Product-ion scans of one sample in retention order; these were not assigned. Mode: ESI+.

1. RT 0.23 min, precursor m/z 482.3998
mass | INTENSITY
---: | ---:
177.1112 | 12
239.1454 | 9
269.0029 | 10
274.9729 | 12
283.1748 | 93
292.9942 | 9
314.9861 | 18
315.0119 | 11
465.3773 | 24
482.4043 | 100

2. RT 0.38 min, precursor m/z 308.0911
mass | INTENSITY
---: | ---:
112.8986 | 11
137.0460 | 73
167.0308 | 14
167.9634 | 11
207.9887 | 49
209.9865 | 94
226.1055 | 24
263.1133 | 28
268.8325 | 21
269.1089 | 100

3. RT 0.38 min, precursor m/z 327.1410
mass | INTENSITY
---: | ---:
112.8950 | 30
167.9645 | 25
207.9884 | 50
209.9874 | 100
226.1035 | 32
263.1175 | 18
268.8313 | 19
269.1107 | 54
308.0441 | 77
308.1050 | 14

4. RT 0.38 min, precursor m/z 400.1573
mass | INTENSITY
---: | ---:
136.9387 | 96
201.9328 | 90
203.9312 | 100
209.9894 | 54
218.9421 | 53
219.9448 | 56
269.1075 | 62
301.9487 | 73
308.0470 | 84
317.9253 | 46

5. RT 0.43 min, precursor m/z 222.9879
mass | INTENSITY
---: | ---:
140.9387 | 13
149.0237 | 31
222.9880 | 100

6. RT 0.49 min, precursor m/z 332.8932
mass | INTENSITY
---: | ---:
136.9402 | 84
196.8777 | 1
212.8507 | 1
234.9176 | 100
272.9471 | 1
332.8951 | 15

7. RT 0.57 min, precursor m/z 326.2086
mass | INTENSITY
---: | ---:
239.1254 | 1
248.1756 | 1
266.1519 | 15
268.2280 | 1
303.0200 | 1
303.0473 | 1
303.1183 | 2
312.1941 | 12
312.2516 | 1
326.2092 | 100

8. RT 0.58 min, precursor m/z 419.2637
mass | INTENSITY
---: | ---:
326.2071 | 19
349.0543 | 9
349.1823 | 10
387.0108 | 41
387.1824 | 55
408.9922 | 15
409.0105 | 8
409.1628 | 100
409.2195 | 9
419.2681 | 46

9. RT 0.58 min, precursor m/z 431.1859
mass | INTENSITY
---: | ---:
212.8483 | 14
237.0824 | 19
326.2087 | 27
387.0096 | 70
387.1745 | 53
408.9994 | 20
409.1630 | 100
409.2394 | 20
419.2659 | 68
431.1893 | 26

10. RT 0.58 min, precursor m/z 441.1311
mass | INTENSITY
---: | ---:
237.0832 | 43
326.2117 | 31
387.0138 | 56
387.1823 | 33
409.1580 | 88
419.2351 | 22
419.2639 | 32
431.1465 | 22
431.1816 | 30
441.1326 | 100

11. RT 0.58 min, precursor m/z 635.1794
mass | INTENSITY
---: | ---:
387.0078 | 10
387.1774 | 11
409.1596 | 22
419.2622 | 11
419.2886 | 10
431.1853 | 11
441.1291 | 36
441.2075 | 11
441.2884 | 8
635.1802 | 100

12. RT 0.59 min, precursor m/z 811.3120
mass | INTENSITY
---: | ---:
409.1579 | 8
419.2673 | 4
425.1359 | 100
441.1302 | 12
500.1536 | 9
558.1624 | 8
573.1777 | 9
617.1770 | 11
635.1780 | 59
811.3061 | 10

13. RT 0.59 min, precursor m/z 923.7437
mass | INTENSITY
---: | ---:
425.1360 | 50
441.1297 | 2
558.1652 | 3
573.1736 | 2
617.1778 | 6
635.1817 | 11
811.1213 | 2
811.2058 | 4
811.3019 | 2
923.7396 | 100

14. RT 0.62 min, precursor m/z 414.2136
mass | INTENSITY
---: | ---:
100.1121 | 2
267.1232 | 18
281.1007 | 2
353.0793 | 32
353.1750 | 2
369.1711 | 2
387.1807 | 100
404.2116 | 15
404.2732 | 4
414.2156 | 56

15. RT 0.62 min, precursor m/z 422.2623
mass | INTENSITY
---: | ---:
195.0333 | 9
267.1232 | 6
353.0791 | 23
387.1797 | 69
404.2076 | 20
414.1123 | 5
414.1546 | 4
414.1850 | 5
414.2179 | 100
422.2652 | 58

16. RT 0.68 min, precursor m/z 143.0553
mass | INTENSITY
---: | ---:
59.0632 | 100
60.0468 | 6
84.0828 | 34
101.0097 | 27
101.1073 | 42
102.0140 | 14
102.0902 | 25
111.0027 | 16
112.0063 | 8
119.0194 | 8

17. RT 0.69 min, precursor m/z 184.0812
mass | INTENSITY
---: | ---:
82.9984 | 45
101.0085 | 100
111.0043 | 56
119.0195 | 24
124.0241 | 35
142.0358 | 21
143.0551 | 28
149.0596 | 26
161.0655 | 23
184.0820 | 6

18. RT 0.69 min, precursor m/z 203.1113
mass | INTENSITY
---: | ---:
82.9994 | 33
101.0085 | 89
111.0043 | 50
119.0183 | 30
143.0205 | 23
143.0564 | 83
149.0596 | 31
161.0288 | 35
161.0668 | 100
161.9797 | 40

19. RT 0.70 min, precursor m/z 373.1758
mass | INTENSITY
---: | ---:
59.0631 | 100
295.0406 | 3
336.9498 | 4
337.1069 | 57
337.1724 | 2
357.2154 | 2
360.1941 | 5
360.2398 | 2
360.2572 | 3
373.1792 | 16

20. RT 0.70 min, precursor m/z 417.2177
mass | INTENSITY
---: | ---:
59.0615 | 6
336.9447 | 7
337.1050 | 100
343.1717 | 8
357.2133 | 10
360.1863 | 10
360.2349 | 8
373.1778 | 36
373.2457 | 30
373.2627 | 13

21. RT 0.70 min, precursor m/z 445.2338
mass | INTENSITY
---: | ---:
59.0637 | 100
337.1032 | 36
360.2813 | 10
373.2403 | 12
373.2546 | 5
384.9818 | 5
417.0432 | 4
417.0721 | 4
417.1758 | 13
417.2569 | 18

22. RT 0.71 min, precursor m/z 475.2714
mass | INTENSITY
---: | ---:
59.0628 | 41
337.0979 | 15
363.1787 | 14
415.2136 | 32
445.2351 | 100
445.2626 | 16
460.2455 | 13
460.2707 | 73
460.3170 | 19
475.2742 | 67

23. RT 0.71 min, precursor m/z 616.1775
mass | INTENSITY
---: | ---:
496.1536 | 1
497.1417 | 1
498.1503 | 7
543.1482 | 1
555.1697 | 2
557.1628 | 29
598.1673 | 1
601.1534 | 1
614.1849 | 10
616.1765 | 100

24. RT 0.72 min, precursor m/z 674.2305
mass | INTENSITY
---: | ---:
498.1509 | 6
557.1642 | 25
614.1824 | 25
616.1766 | 100
674.2303 | 14

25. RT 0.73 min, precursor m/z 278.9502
mass | INTENSITY
---: | ---:
67.0569 | 7
98.9775 | 18
135.1149 | 6
136.9330 | 43
149.0227 | 100
154.9381 | 8
158.9966 | 23
201.0467 | 16
218.9283 | 8
278.9536 | 15

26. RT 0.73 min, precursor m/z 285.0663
mass | INTENSITY
---: | ---:
149.0225 | 92
201.0458 | 47
219.0540 | 32
225.0082 | 32
243.0190 | 42
261.0347 | 43
278.9541 | 46
279.0948 | 100
279.1104 | 39
279.2318 | 73

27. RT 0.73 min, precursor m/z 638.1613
mass | INTENSITY
---: | ---:
219.0211 | 43
219.0542 | 43
243.0233 | 25
261.0287 | 80
262.0335 | 37
279.0932 | 70
279.2300 | 21
285.2087 | 28
626.1733 | 23
638.1578 | 100

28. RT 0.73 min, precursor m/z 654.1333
mass | INTENSITY
---: | ---:
261.0296 | 22
279.0938 | 14
521.1404 | 22
594.1776 | 41
610.1415 | 51
612.1722 | 15
626.1514 | 23
638.1570 | 20
638.1902 | 14
654.1351 | 100

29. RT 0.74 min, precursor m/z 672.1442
mass | INTENSITY
---: | ---:
537.1116 | 5
555.1699 | 3
610.1407 | 28
614.1815 | 58
617.1772 | 3
628.1494 | 2
642.1310 | 2
654.1315 | 51
656.1658 | 13
672.1431 | 100

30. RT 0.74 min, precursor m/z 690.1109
mass | INTENSITY
---: | ---:
555.1670 | 3
610.1401 | 25
614.1803 | 57
616.1760 | 10
617.1782 | 4
654.1378 | 11
656.1713 | 5
672.1407 | 100
672.2366 | 6
690.1105 | 48

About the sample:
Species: Rattus norvegicus
Preparation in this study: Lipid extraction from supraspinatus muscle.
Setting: right shoulder
Health: rotator cuff tear
Material: supraspinatus muscle
Time: 60 days after surgery
Data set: Metabolomics Workbench ST000666 - GNPS - Rat Rotator Cuff Lipidomics
Repository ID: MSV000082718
